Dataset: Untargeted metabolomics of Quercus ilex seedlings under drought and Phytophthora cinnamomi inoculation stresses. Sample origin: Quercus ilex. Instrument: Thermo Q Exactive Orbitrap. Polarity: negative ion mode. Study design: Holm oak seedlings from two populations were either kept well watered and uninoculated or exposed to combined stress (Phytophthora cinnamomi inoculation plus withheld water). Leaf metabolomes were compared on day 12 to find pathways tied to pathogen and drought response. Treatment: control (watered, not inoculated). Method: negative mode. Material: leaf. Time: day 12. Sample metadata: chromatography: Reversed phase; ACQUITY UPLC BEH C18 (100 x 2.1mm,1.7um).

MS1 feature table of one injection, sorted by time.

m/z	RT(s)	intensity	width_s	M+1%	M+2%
461.2390	372	3.0e6	5	29	-
537.1976	372	2.9e6	4	31	-
409.1995	372	2.9e6	3	20	-
507.1870	372	2.4e6	4	33	-
471.1999	372	2.1e6	3	16	24
467.1685	372	2.0e6	3	-	-
405.1671	372	1.6e6	3	-	-
417.2132	372	1.6e6	4	-	-
379.1971	372	1.6e6	6	-	-
563.2340	372	1.6e6	8	27	-
575.2336	372	9.4e5	4	-	-
501.1426	372	6.7e5	6	-	-
261.1339	372	5.3e5	2	-	-
503.1767	373	5.2e6	6	22	-
603.1846	373	4.2e6	3	27	14
203.1288	373	2.5e6	4	-	-
461.0725	373	2.5e6	5	-	-
397.1499	373	2.2e6	3	14	-
541.1841	373	2.1e6	3	-	-
461.2029	373	2.0e6	5	-	-
433.1136	373	1.8e6	4	25	-
529.1891	373	1.2e6	4	35	-
445.2078	373	8.7e5	4	-	-
461.1086	373	8.6e5	3	-	-
571.2392	373	7.5e5	3	-	-
808.5909	373	7.0e5	3	-	-
517.1548	373	6.8e5	4	-	-
543.1820	373	5.5e5	3	-	-
451.1823	373	5.0e5	3	-	-
435.1868	374	2.9e6	5	26	-
569.1660	374	2.5e6	4	-	-
249.0799	374	2.0e6	3	-	-
405.1773	374	1.9e6	4	-	-
449.1664	374	1.7e6	3	-	-
601.2118	374	1.2e6	5	-	-
585.2165	374	9.1e5	3	-	-
417.1401	374	8.5e5	5	-	-
637.1572	374	7.5e5	3	-	-
529.2259	374	7.1e5	7	-	-
595.2600	374	6.3e5	5	-	-
